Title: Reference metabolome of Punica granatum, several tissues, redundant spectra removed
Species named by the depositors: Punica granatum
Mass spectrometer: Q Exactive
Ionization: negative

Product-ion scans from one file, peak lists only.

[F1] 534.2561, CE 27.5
59.0139 3
61.9884 100

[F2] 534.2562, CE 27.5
59.0138 3
61.9884 100

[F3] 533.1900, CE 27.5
59.0139 5
61.9884 3
78.9591 24
79.9573 3
96.9601 100
96.9697 38
101.0244 2
117.0350 2
125.0247 3
145.0294 8
161.0244 5
169.0151 3

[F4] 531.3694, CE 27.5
59.0139 100

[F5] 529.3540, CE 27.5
59.0139 100

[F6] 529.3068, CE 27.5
471.3483 58
472.3502 5
529.3066 100

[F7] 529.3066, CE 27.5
59.0137 2
423.3281 3
469.3343 1
471.3480 59
472.3514 5
529.3062 100

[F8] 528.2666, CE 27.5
61.9884 100

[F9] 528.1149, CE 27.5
116.0507 2
133.0298 6
135.0453 4
146.0609 2
160.0405 100
161.0246 17
161.0439 2
179.0353 3
204.0300 3
322.0954 2
323.0773 14
327.1350 2
366.0831 23
484.1257 4
528.1158 8

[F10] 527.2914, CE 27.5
59.0138 2
75.0090 1
85.0299 2
113.0247 2
249.0624 1
277.2171 6
393.2798 2
407.2954 3
409.3135 3
423.3272 60
424.3302 5
425.3429 2
469.3326 35
470.3341 3
527.2906 100

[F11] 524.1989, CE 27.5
61.9884 100

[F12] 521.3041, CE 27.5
52.5326 7
59.1799 7
119.3819 9
142.6437 7
431.5597 9
485.3279 20
521.3030 100

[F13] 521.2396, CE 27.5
59.0139 5
61.9884 3
71.0138 2
119.0504 100
120.0538 3
163.0402 85
164.0435 2
445.1994 2

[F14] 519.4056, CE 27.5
56.8395 2
59.0139 100
61.8452 2
71.5712 3
71.5754 2
84.5773 2

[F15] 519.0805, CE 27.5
79.9574 3
96.9602 100
421.1141 8

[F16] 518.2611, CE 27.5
59.0139 3
61.9884 100

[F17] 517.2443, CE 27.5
59.0138 9
71.0138 3
117.0348 29
119.0504 10
145.0297 100
146.0329 3
147.0454 9
161.0609 3
163.0403 12
207.1030 2
517.2488 55

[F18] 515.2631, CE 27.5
59.0139 56
96.9604 43
161.1488 23
272.7943 25
320.1948 25
346.4013 23
461.1053 22
471.3062 25
515.2635 100

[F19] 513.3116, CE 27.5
455.3534 59
456.3573 6
513.3120 100

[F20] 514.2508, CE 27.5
61.9884 100

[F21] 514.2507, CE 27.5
61.9884 100

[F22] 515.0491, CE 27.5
79.9575 2
96.9602 100
285.0406 11
417.0834 5

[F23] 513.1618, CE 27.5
59.0139 5
71.0139 4
73.0297 4
87.0453 7
101.0243 6
107.0140 13
123.0090 13
125.0246 65
137.0973 17
151.0042 5
155.1079 97
169.0144 100
169.1232 4
181.0871 4
199.0977 81
213.1131 5
241.1083 21
271.1191 6
301.1295 23
313.0568 7
361.1504 43
513.1577 69

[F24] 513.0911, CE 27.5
79.9575 3
96.9602 100
415.1248 4

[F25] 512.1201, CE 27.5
116.0508 3
145.0297 5
160.0405 100
161.0440 3
204.0302 5
264.0669 5
306.0771 2
307.0822 2
366.0833 24
512.1201 9

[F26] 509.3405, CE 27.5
118.1217 45
198.1794 45
285.0398 63
444.7963 50
509.3460 100

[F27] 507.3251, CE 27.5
59.0139 22
71.0498 10
73.0686 10
80.8703 9
82.9031 10
96.9602 33
416.7786 11
453.3373 41
471.3535 100

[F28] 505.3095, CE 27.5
59.0137 37
71.9747 8
78.9590 13
121.0289 8
152.9955 11
204.1471 9
277.2176 100
279.2332 13
280.2365 37

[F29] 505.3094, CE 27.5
59.0138 4
72.9509 2
78.9591 21
152.9959 28
227.0331 4
277.2174 100
278.2198 5
279.2329 6
280.2369 16
421.4852 3

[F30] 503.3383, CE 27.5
485.3276 1
503.3381 100
